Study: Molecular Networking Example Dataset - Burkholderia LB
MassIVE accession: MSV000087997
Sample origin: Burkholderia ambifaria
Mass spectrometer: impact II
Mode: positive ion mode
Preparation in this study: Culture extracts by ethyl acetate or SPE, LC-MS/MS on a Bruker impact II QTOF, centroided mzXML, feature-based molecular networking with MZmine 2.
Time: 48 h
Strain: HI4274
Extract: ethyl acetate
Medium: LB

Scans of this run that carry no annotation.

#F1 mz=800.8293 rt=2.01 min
Mass;Int.
280.096;100
410.155;10
540.213;23
670.268;2

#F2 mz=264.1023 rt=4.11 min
Mass;Int.
91.054;22
219.091;100
247.087;33

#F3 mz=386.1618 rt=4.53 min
Mass;Int.
120.081;5
227.578;14
264.101;100
283.074;21

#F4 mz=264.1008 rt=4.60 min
Mass;Int.
91.054;8
160.052;6
217.076;10
262.097;23
264.102;100

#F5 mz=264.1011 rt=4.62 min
Mass;Int.
120.080;12
160.050;8
217.076;20
262.097;57
264.102;100

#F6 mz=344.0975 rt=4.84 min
Mass;Int.
139.083;54
196.094;16
344.098;100

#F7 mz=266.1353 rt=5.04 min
Mass;Int.
134.046;5
182.050;17
266.135;100

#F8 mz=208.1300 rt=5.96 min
Mass;Int.
70.065;5
117.057;16
152.025;27
164.026;100
192.021;23

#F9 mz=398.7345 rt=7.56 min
Mass;Int.
184.080;5
205.086;18
214.091;20
266.106;14
285.158;100
294.162;12
398.733;11

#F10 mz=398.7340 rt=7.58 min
Mass;Int.
119.049;6
193.086;6
205.085;17
214.091;18
221.099;12
266.107;15
285.159;100
294.163;14
398.732;14

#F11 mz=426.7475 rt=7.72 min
Mass;Int.
126.054;5
142.033;3
151.038;4
163.038;18
172.044;15
182.012;9
192.077;2
200.023;3
206.092;2
218.093;15
227.099;28
236.104;11
291.158;100
426.747;10

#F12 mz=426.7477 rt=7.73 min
Mass;Int.
126.055;5
142.034;3
154.033;3
163.038;18
172.043;13
182.012;8
200.022;3
218.093;12
227.098;26
236.103;10
282.152;3
291.158;100
292.161;7
426.747;10

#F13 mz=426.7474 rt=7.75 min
Mass;Int.
126.055;5
142.033;3
163.038;19
172.044;15
182.012;9
200.022;3
206.093;2
218.093;12
227.099;29
236.104;12
282.154;4
291.158;100
426.747;8

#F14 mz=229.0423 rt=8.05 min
Mass;Int.
86.006;20
116.049;9
144.044;100
173.083;62
184.076;32
186.091;4
198.092;10

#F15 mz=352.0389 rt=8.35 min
Mass;Int.
144.043;2
317.071;19
352.039;100

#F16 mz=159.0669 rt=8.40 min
Mass;Int.
77.039;4
92.049;7
103.054;3
130.065;45
159.067;100

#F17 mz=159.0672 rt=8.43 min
Mass;Int.
68.013;2
92.049;7
120.044;13
130.065;35
159.067;100

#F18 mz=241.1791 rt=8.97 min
Mass;Int.
130.064;8
159.068;100
173.083;36
198.092;14

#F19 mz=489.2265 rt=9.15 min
Mass;Int.
83.049;2
105.070;100
119.049;12
249.113;11
489.229;6

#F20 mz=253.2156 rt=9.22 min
Mass;Int.
81.069;2
95.085;3
109.101;1
130.064;2
144.080;8
173.083;50
184.075;100
186.091;10
198.091;32
217.196;2

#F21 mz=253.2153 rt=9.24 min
Mass;Int.
81.069;2
95.085;2
109.101;1
130.065;2
144.080;9
159.067;1
173.083;46
184.075;100
198.091;30
217.193;2

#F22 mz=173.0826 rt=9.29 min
Mass;Int.
118.065;5
130.065;16
144.080;82
173.082;100

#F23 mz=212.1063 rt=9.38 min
Mass;Int.
130.065;3
154.065;8
184.075;19
197.082;48
212.107;100

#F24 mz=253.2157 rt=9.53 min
Mass;Int.
118.065;2
130.065;4
144.081;22
145.088;3
158.060;2
173.084;100
174.091;4
184.076;31
186.091;14
198.091;23
200.107;5
212.107;7
214.123;1

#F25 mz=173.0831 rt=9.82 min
Mass;Int.
103.054;4
130.065;18
144.080;84
173.083;100

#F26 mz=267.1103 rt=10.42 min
Mass;Int.
144.081;15
159.067;100
173.083;85
198.092;18

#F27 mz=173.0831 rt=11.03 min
Mass;Int.
103.054;3
117.069;5
130.065;14
144.080;89
173.083;100

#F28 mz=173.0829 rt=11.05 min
Mass;Int.
103.054;3
117.069;6
130.065;18
144.080;83
173.083;100

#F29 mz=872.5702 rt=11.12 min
Mass;Int.
306.183;100
307.186;18
324.194;3
444.772;1
586.869;1
589.376;18

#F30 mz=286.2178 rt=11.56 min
Mass;Int.
130.065;2
144.080;6
145.087;2
160.075;1
173.084;36
173.181;1
174.087;10
175.091;1
186.091;16
187.097;6
188.103;1
200.106;3
284.200;1
286.221;100
